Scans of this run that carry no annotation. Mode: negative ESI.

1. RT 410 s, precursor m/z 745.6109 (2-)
strong (>30%): 60.917 60.920 98.201 122.770 126.898 146.037 153.652 171.904 172.777 254.029 389.997 484.540 628.047 702.523

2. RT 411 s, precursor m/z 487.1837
strong (>30%): 73.040 259.107 487.184
medium (5-30%): 60.922 85.040 173.058
weak (<5%): 301.705 302.983 402.969 426.984

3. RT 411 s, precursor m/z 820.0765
strong (>30%): 219.020 219.045 820.074
medium (5-30%): 58.894 68.926 216.992

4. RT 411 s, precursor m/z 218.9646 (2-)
strong (>30%): 160.841 174.989 215.901
medium (5-30%): 60.751 61.987 128.870 129.867 132.990 170.987 175.037 178.992 184.877 190.992 198.982 198.999 201.834 201.879 202.887

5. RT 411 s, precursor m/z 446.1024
strong (>30%): 162.839 446.104
medium (5-30%): 160.842 217.054
weak (<5%): 63.038 143.085 164.835 433.407

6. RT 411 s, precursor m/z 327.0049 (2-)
strong (>30%): 327.006
medium (5-30%): 217.036 286.992 307.001
weak (<5%): 50.689 55.797 60.652 62.864 84.367 90.374 101.480 118.282 166.737 221.003 240.990 265.254 278.986

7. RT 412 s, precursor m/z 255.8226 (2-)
strong (>30%): 219.846
weak (<5%): 217.850 255.823

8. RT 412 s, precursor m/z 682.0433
strong (>30%): 213.014 453.034 682.043
medium (5-30%): 143.011 160.841 229.008 433.028 650.054
weak (<5%): 92.995 104.045 239.011 547.759

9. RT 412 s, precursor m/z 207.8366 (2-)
strong (>30%): 125.872 127.869 162.839 163.847
medium (5-30%): 157.863 159.860 207.838
weak (<5%): 60.927 128.878 161.885 163.986 176.859

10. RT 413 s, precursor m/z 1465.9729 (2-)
strong (>30%): 219.051
medium (5-30%): 121.095 132.004 152.582 155.881 208.390 313.448 374.157

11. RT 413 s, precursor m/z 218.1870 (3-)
strong (>30%): 127.869
medium (5-30%): 159.860 174.990
weak (<5%): 60.567 60.570 61.987 128.877 132.989 158.846 158.892 172.867 172.882 173.996 178.993 181.897 198.981 198.999 199.840

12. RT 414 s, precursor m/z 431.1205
strong (>30%): 173.058 199.038 231.075
medium (5-30%): 60.921 143.050 160.842 171.056 231.011 390.997 411.004 431.119
weak (<5%): 57.008 99.885 148.910 162.839 187.098 214.048 327.196

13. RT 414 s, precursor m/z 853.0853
strong (>30%): 216.127 853.091
medium (5-30%): 181.874 213.015 320.704

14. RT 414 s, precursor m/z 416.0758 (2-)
strong (>30%): 160.842
medium (5-30%): 162.839 215.905 416.081
weak (<5%): 54.059 60.748 77.278 85.437 109.736 125.873 162.788 218.437 254.109 381.108 382.022

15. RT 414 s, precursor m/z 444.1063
strong (>30%): 160.842 444.106
medium (5-30%): 162.839 215.904
weak (<5%): 125.873 127.870 132.013 215.878 329.813 363.879 409.137

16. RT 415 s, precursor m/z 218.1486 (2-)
strong (>30%): 127.869 159.859
medium (5-30%): 128.878 158.846 174.990
weak (<5%): 60.571 61.987 142.897 158.893 170.988 172.869 172.883 173.996 178.992 181.897 190.992 198.981 198.999

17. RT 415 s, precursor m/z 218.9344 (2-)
strong (>30%): 160.842 174.989 201.834 215.584
medium (5-30%): 127.869 129.866 157.884 158.893 159.894 170.987 175.037 178.993 184.876 190.992 198.982 199.000 201.880 202.886

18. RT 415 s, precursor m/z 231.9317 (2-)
strong (>30%): 99.925 100.933 115.920 116.928 127.870 142.943 143.951 175.941 186.934 187.942
medium (5-30%): 84.938 129.936 144.923 157.931 159.859 181.897 204.885 218.722

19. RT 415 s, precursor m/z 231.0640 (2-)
strong (>30%): 159.042 231.064
medium (5-30%): 99.925 115.920 116.928 127.870 143.951 156.955 167.067 175.941 181.897 184.950 186.935 187.074 187.942 190.992 211.001 218.729

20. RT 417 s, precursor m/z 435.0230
strong (>30%): 435.023
weak (<5%): 164.834 233.008 327.007 347.014 367.017 374.989 395.007 410.472 415.024

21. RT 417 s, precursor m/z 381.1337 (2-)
strong (>30%): 381.135
medium (5-30%): 96.959 154.053 208.075 219.119 240.067 340.990 361.000
weak (<5%): 60.568 66.613 67.473 124.178 126.881 177.145 219.093 300.993 320.998 396.447

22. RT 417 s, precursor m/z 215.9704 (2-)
strong (>30%): 125.872
medium (5-30%): 126.881 157.862
weak (<5%): 60.919 60.922 61.987 122.893 156.894 170.871 172.993 219.103

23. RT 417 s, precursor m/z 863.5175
strong (>30%): 60.919 94.125 212.758 213.015 598.008 702.065

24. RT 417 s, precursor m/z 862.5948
strong (>30%): 60.919 71.917 161.886 168.081 213.015 241.735 340.355 404.677 460.901 464.988 702.145

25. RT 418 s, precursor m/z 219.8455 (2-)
strong (>30%): 219.845
medium (5-30%): 160.842
weak (<5%): 129.866 143.899 159.894 166.866 184.876 201.835 201.881 202.887

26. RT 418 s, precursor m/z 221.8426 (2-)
strong (>30%): 221.842
medium (5-30%): 162.839
weak (<5%): 154.992 176.836 184.877 186.873 202.886 203.832 203.876 204.884 215.788 215.815 219.845

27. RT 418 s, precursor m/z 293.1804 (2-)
strong (>30%): 96.959 293.180
weak (<5%): 60.571 103.920 162.838 164.835 193.158 219.021 219.047 242.986 244.983 252.990 264.989 272.997

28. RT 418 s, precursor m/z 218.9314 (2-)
strong (>30%): 160.842 174.990
medium (5-30%): 61.987 127.869 129.867 132.990 158.893 161.857 170.988 175.037 178.993 184.876 190.992 198.982 198.997 201.835 201.879 202.887

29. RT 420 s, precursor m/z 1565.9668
strong (>30%): 219.143
medium (5-30%): 122.017 130.747 260.143 617.918 712.912 1065.277

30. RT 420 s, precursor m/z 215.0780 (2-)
strong (>30%): 125.872
medium (5-30%): 122.893 126.880 157.863 166.992 182.859 194.988
weak (<5%): 59.013 78.918 116.995 128.995 153.128 159.042 170.871 186.897 195.007 197.118 219.137

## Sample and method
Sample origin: Danio rerio
MS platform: Thermo Q Exactive HF-X Orbitrap
Genotype: tango2 mutant
Material: muscle
Method: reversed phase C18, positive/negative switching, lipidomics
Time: 4 weeks
This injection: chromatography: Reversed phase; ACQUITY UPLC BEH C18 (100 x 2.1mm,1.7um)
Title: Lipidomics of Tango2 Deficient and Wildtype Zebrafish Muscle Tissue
